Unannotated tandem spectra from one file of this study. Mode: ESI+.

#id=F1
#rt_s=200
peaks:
184.1000 : 100

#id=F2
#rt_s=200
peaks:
184.1000 : 100

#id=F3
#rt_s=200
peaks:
184.1000 : 100

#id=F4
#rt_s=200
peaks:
184.1000 : 100

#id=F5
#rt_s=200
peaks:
184.1000 : 100

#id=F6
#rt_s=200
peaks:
346.3000 : 100

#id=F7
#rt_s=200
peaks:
627.5000 : 100

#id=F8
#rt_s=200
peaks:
649.5000 : 100

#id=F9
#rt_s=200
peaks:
623.5000 : 100

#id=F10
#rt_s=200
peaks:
570.6000 : 100

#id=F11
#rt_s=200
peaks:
603.5000 : 100

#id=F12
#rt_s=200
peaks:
184.1000 : 100

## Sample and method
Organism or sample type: Mus musculus
Instrument: Agilent 6460 QQQ
Sample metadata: extract: no heat step; method: standard dilution 1 in 300; material: liver metabolite extract with MED1 condensates; fraction: condensate; treatment: MED1 low-complexity domain with 150 nM RNA; metabolite timing: added before incubation
Title: Biomolecular condensates create phospholipid-enriched microenvironments (Part 6)
Repository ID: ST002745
